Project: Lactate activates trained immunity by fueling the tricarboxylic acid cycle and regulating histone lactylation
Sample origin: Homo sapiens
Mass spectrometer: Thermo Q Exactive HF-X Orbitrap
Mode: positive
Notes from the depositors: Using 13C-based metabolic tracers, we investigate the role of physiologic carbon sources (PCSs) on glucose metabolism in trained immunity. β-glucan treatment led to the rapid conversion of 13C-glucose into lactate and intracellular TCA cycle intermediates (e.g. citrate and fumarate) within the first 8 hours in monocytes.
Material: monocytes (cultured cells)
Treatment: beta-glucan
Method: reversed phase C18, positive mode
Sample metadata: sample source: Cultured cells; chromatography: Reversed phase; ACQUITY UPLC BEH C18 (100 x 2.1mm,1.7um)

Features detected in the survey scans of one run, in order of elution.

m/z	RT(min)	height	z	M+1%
670.5770	12.73	5.6e4	-	-
980.5292	12.73	5.3e4	1	68
924.5413	12.73	5.1e4	1	59
782.4785	12.73	3.3e4	-	-
905.0580	12.73	2.7e4	-	-
797.6534	12.73	2.6e4	-	-
700.5874	12.73	2.6e4	-	-
1042.5008	12.73	2.5e4	-	-
883.5507	12.73	2.3e4	-	-
962.5545	12.73	2.2e4	1	89
1035.5485	12.73	1.7e4	-	-
679.4378	12.76	1.3e5	1	49
754.5739	12.76	1.3e5	-	-
683.5972	12.76	7.9e4	1	42
992.5294	12.76	3.0e4	-	-
1011.5477	12.76	2.9e4	-	-
664.4566	12.76	2.0e4	-	-
820.5171	12.76	1.7e4	-	-
714.5725	12.76	1.6e4	-	-
708.6138	12.80	7.1e4	-	-
945.5368	12.80	3.6e4	1	47
807.0727	12.80	3.2e4	-	-
773.5654	12.80	2.5e4	-	-
739.5855	12.80	2.3e4	-	-
920.5466	12.80	1.7e4	-	-
845.5349	12.80	1.4e4	-	-
846.5309	12.81	1.6e5	1	49
790.5754	12.81	1.1e5	-	-
665.1480	12.81	1.1e5	1	27
660.5025	12.81	1.0e5	-	-
815.7003	12.81	1.0e5	1	53
691.5272	12.81	9.3e4	1	48
700.6240	12.81	7.8e4	1	52
802.6245	12.81	6.4e4	-	-
734.6302	12.81	6.3e4	-	-
873.4371	12.81	5.7e4	1	49
753.1633	12.81	4.9e4	-	-
894.4954	12.81	4.6e4	1	59
1009.5020	12.81	3.9e4	-	-
914.5189	12.81	3.4e4	-	-
978.4834	12.81	3.0e4	-	-
818.5711	12.81	2.8e4	2	80
723.4648	12.81	2.6e4	-	-
934.5258	12.81	2.0e4	-	-
886.5263	12.81	1.6e4	-	-
1016.4613	12.81	1.5e4	-	-
910.5262	12.81	1.5e4	-	-
819.3804	12.81	1.4e4	-	-
938.4569	12.81	1.3e4	-	-
982.4336	12.81	1.3e4	-	-
703.5722	12.81	1.2e4	-	-
906.4949	12.81	1.1e4	-	-
844.5316	12.81	8.6e3	-	-
651.5358	12.85	1.6e5	1	44
662.5733	12.85	1.3e5	1	40
839.6359	12.85	1.2e5	1	31
653.2392	12.85	1.1e5	1	33
772.6218	12.85	1.1e5	-	-
830.6673	12.85	7.6e4	-	-
667.5288	12.85	5.6e4	-	-
648.5571	12.85	4.8e4	-	-
759.6381	12.85	4.5e4	-	-
655.5673	12.85	3.3e4	-	-
748.5277	12.88	1.9e5	1	45
768.5544	12.88	1.7e5	1	48
790.5392	12.88	1.4e5	1	45
836.5442	12.88	1.1e5	-	-
774.5440	12.88	9.6e4	-	-
659.2508	12.88	8.6e4	-	-
830.5703	12.88	8.0e4	-	-
752.5593	12.88	7.2e4	-	-
655.2542	12.88	5.3e4	-	-
890.4647	12.88	4.0e4	-	-
775.1474	12.88	3.6e4	-	-
677.2385	12.88	2.4e4	-	-
674.2132	12.91	7.7e4	-	-
651.2228	12.91	5.5e4	-	-
645.2610	12.91	1.9e4	-	-
650.2139	12.91	1.6e4	-	-
806.1651	12.91	1.2e4	-	-
1015.5810	12.91	1.0e4	-	-
1023.2927	12.91	9.2e3	-	-
959.6058	12.91	7.9e3	-	-
1023.1154	12.92	6.8e3	-	-
959.4944	12.92	9.5e3	-	-
1023.2297	12.92	9.0e3	-	-
959.2703	12.93	7.2e3	-	-
677.8769	12.94	1.0e4	-	-
1023.3498	12.94	8.6e3	-	-
786.5992	12.98	4.2e4	-	-
810.5993	12.99	8.9e4	1	48
760.5834	12.99	3.8e4	-	-
787.1662	12.99	6.2e3	-	-
834.5995	13.02	1.4e5	1	51
761.5866	13.02	2.0e4	-	-
790.5728	13.02	1.1e4	-	-
734.5685	13.02	8.1e3	-	-
792.5877	13.02	6.7e3	1	47
784.5848	13.02	6.8e3	1	66
786.1627	13.06	2.0e4	-	-
806.5678	13.07	6.9e4	1	55
782.5677	13.07	2.6e4	1	49
758.5675	13.07	1.8e4	1	43
830.5679	13.07	9.0e3	-	-
832.5841	13.07	6.5e3	1	46
811.6023	13.47	1.2e4	-	-
792.5519	13.59	7.8e3	1	57
